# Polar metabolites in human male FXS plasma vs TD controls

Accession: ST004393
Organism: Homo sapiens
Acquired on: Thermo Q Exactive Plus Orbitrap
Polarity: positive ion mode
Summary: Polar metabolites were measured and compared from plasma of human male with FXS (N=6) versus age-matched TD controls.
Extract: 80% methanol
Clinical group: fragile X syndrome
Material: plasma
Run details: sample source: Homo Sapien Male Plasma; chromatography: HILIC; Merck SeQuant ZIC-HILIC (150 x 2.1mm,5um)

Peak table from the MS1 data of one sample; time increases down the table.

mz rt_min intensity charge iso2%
198.112 0.12 4.5e4 - -
147.076 0.12 3.8e4 - -
119.118 0.17 4.2e4 - -
209.148 0.17 3.7e4 - -
122.086 0.19 3.7e4 - -
468.389 0.19 3.6e4 - -
178.108 0.19 3.4e4 - -
240.170 0.22 4.4e4 - -
224.139 0.24 3.8e4 - -
211.144 0.24 2.9e4 - -
244.083 0.27 4.9e4 - -
175.123 0.27 4.4e4 - -
228.123 0.27 4.1e4 - -
278.065 0.27 3.6e4 - -
223.165 0.29 4.8e4 - -
201.160 0.29 4.4e4 - -
163.075 0.29 3.8e4 - -
206.081 0.32 3.3e4 - -
172.133 0.34 5.1e4 - -
226.118 0.34 3.9e4 - -
176.082 0.34 3.3e4 - -
178.114 0.36 6.7e4 - -
187.144 0.36 5.1e4 - -
209.013 0.36 4.5e4 - -
236.164 0.36 4.2e4 - -
83.086 0.36 3.1e4 - -
181.108 0.36 3.1e4 - -
150.091 0.39 4.4e4 - -
158.117 0.39 4.3e4 - -
144.138 0.39 3.2e4 - -
326.280 0.41 4.2e4 - -
146.117 0.41 3.7e4 - -
164.056 0.41 3.4e4 - -
143.034 0.41 3.3e4 - -
127.087 0.44 4.0e5 - -
178.132 0.44 8.1e4 - -
239.211 0.44 4.6e4 - -
248.077 0.44 4.3e4 - -
147.092 0.44 3.7e4 - -
178.086 0.44 3.5e4 - -
282.119 0.44 3.3e4 - -
482.404 0.44 3.3e4 - -
424.362 0.46 4.0e4 - -
228.123 0.46 3.7e4 - -
161.128 0.46 3.6e4 - -
122.077 0.46 3.6e4 - -
225.087 0.46 3.4e4 - -
321.264 0.48 3.9e4 - -
122.086 0.51 3.8e4 - -
203.139 0.53 3.9e4 - -
207.112 0.56 3.9e4 - -
128.107 0.56 3.8e4 - -
174.102 0.56 3.2e4 - -
223.074 0.58 5.5e4 - -
310.114 0.60 5.5e4 - -
195.076 0.60 4.9e4 - -
220.061 0.60 4.1e4 - -
150.066 0.60 3.8e4 - -
245.113 0.60 3.6e4 - -
163.123 0.60 3.5e4 - -
226.118 0.60 3.4e4 - -
136.067 0.63 5.1e4 - -
122.086 0.63 4.1e4 - -
257.113 0.63 3.7e4 - -
116.090 0.63 3.4e4 - -
173.071 0.63 3.3e4 - -
127.087 0.65 4.2e5 - -
100.040 0.65 4.4e4 - -
144.138 0.68 3.2e4 - -
156.102 0.68 3.2e4 - -
175.090 0.68 3.0e4 - -
215.139 0.70 4.2e4 - -
83.086 0.70 3.7e4 - -
226.107 0.70 3.2e4 - -
416.372 0.73 3.7e4 - -
176.875 0.75 6.1e4 - -
353.206 0.75 3.6e4 - -
222.123 0.77 5.6e4 - -
170.092 0.77 4.9e4 - -
150.055 0.77 4.6e4 - -
178.108 0.77 4.6e4 - -
122.060 0.77 4.5e4 - -
468.389 0.77 4.2e4 - -
248.113 0.77 3.2e4 - -
131.156 0.80 4.9e4 - -
135.055 0.80 4.6e4 - -
172.169 0.80 4.4e4 - -
138.091 0.80 4.2e4 - -
147.076 0.80 3.9e4 - -
132.089 0.80 3.5e4 - -
118.082 0.82 9.7e4 - -
178.131 0.82 8.5e4 - -
130.154 0.82 8.1e4 - -
173.103 0.82 4.8e4 - -
251.248 0.82 4.3e4 - -
522.596 0.82 4.3e4 - -
388.341 0.85 4.7e4 - -
123.067 0.85 4.7e4 - -
204.123 0.85 3.9e4 - -
168.138 0.85 3.8e4 - -
